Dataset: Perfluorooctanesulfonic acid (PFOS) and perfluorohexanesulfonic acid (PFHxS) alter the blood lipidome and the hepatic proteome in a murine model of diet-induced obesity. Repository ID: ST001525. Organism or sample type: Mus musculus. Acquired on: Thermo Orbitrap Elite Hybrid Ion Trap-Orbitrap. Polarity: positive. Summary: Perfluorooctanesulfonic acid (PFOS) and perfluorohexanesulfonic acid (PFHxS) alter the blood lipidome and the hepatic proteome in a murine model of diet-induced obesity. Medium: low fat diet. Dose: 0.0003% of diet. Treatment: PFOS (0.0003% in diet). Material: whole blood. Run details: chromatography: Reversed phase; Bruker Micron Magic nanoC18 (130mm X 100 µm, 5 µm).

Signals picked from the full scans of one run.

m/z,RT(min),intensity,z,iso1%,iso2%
382.220,23.52,3.0e4,2,36,-
393.211,23.52,2.8e4,2,28,-
390.733,23.52,2.6e4,2,39,-
785.414,23.52,2.4e4,1,38,10
763.432,23.52,2.1e4,1,33,-
401.724,23.52,1.5e4,2,43,-
631.353,23.52,1.5e4,1,31,-
383.204,23.52,1.4e4,-,-,-
401.193,23.52,9.4e3,2,39,-
399.246,23.52,8.7e3,-,-,-
596.255,23.52,3.6e3,2,67,-
582.786,23.52,3.5e3,2,60,-
563.282,23.52,3.2e3,2,56,-
591.299,23.52,2.7e3,-,-,-
580.309,23.52,2.7e3,2,80,-
974.573,23.52,2.3e3,-,-,-
593.777,23.52,1.8e3,-,-,-
585.264,23.52,1.3e3,-,-,-
487.791,23.60,2.7e4,2,52,-
490.269,23.60,1.8e4,2,50,-
498.782,23.60,1.6e4,2,56,-
496.304,23.60,1.1e4,2,48,-
498.251,23.60,6.1e3,2,44,-
571.795,23.60,2.8e3,2,37,-
803.424,23.60,2.3e3,-,-,-
409.220,23.60,2.1e3,-,-,-
574.273,23.60,1.5e3,-,-,-
508.249,23.60,1.3e3,-,-,-
740.463,23.67,1.6e4,1,38,-
723.437,23.67,6.9e3,-,-,-
745.419,23.67,5.8e3,-,-,-
362.222,23.67,3.4e3,-,-,-
499.197,23.67,1.8e3,-,-,-
353.193,23.67,1.7e3,-,-,-
613.312,23.81,4.2e3,2,66,-
615.790,23.81,3.0e3,2,64,-
592.353,23.81,1.8e3,-,-,-
1018.600,23.81,1.7e3,-,-,-
486.267,23.81,1.5e3,-,-,-
615.259,23.81,1.3e3,-,-,-
379.209,23.81,1.1e3,-,-,-
518.317,23.89,2.2e4,2,58,-
520.264,23.89,1.0e4,2,49,-
604.799,23.89,4.7e3,2,52,-
602.322,23.89,4.3e3,2,58,-
585.295,23.89,4.2e3,2,47,-
618.268,23.89,4.1e3,2,56,-
593.808,23.89,4.1e3,2,55,-
591.260,23.89,3.1e3,2,47,-
891.476,23.89,2.9e3,-,-,-
781.443,23.89,2.8e3,-,-,-
847.450,23.89,2.5e3,1,42,-
596.286,23.89,1.9e3,-,-,-
610.835,23.89,1.6e3,-,-,-
659.247,23.89,1.4e3,-,-,-
415.224,23.96,2.4e4,2,38,-
423.737,23.96,2.2e4,2,39,-
824.485,23.96,1.9e4,1,41,10
421.260,23.96,1.3e4,2,48,-
423.206,23.96,8.5e3,-,-,-
829.440,23.96,8.0e3,1,34,-
807.458,23.96,6.4e3,-,-,-
632.357,23.96,3.6e3,-,-,-
516.794,24.04,1.3e3,-,-,-
784.490,24.12,5.5e3,-,-,-
406.218,24.12,4.5e3,-,-,-
384.236,24.12,3.8e3,-,-,-
530.262,24.12,1.5e3,-,-,-
396.130,24.16,2.3e3,-,-,-
508.280,24.16,1.7e3,-,-,-
467.262,24.16,1.5e3,-,-,-
892.480,24.16,1.4e3,-,-,-
842.495,24.16,1.3e3,-,-,-
542.277,24.22,1.4e4,2,47,-
869.495,24.22,4.2e3,1,50,-
913.521,24.22,4.1e3,-,-,-
613.273,24.22,4.0e3,2,50,-
825.469,24.22,3.5e3,-,-,-
632.848,24.22,2.1e3,-,-,-
360.033,24.22,1.6e3,-,-,-
591.801,24.22,1.1e3,-,-,-
391.209,24.27,5.9e3,1,25,-
624.335,24.27,5.4e3,2,50,-
626.812,24.27,5.1e3,2,66,-
615.821,24.27,4.5e3,2,63,-
635.325,24.27,4.3e3,2,55,-
637.803,24.27,3.4e3,2,59,-
930.547,24.27,1.7e3,-,-,-
886.521,24.27,1.5e3,-,-,-
610.264,24.27,1.5e3,-,-,-
378.119,24.27,1.2e3,-,-,-
437.237,24.32,1.8e4,2,38,-
445.750,24.32,1.7e4,2,41,-
607.308,24.32,5.5e3,2,61,-
868.510,24.32,5.2e3,-,-,-
445.219,24.32,5.1e3,-,-,-
618.299,24.32,1.8e3,2,87,-
634.795,24.32,1.4e3,-,-,-
637.273,24.32,1.2e3,-,-,-
350.987,24.32,9.7e2,-,-,-
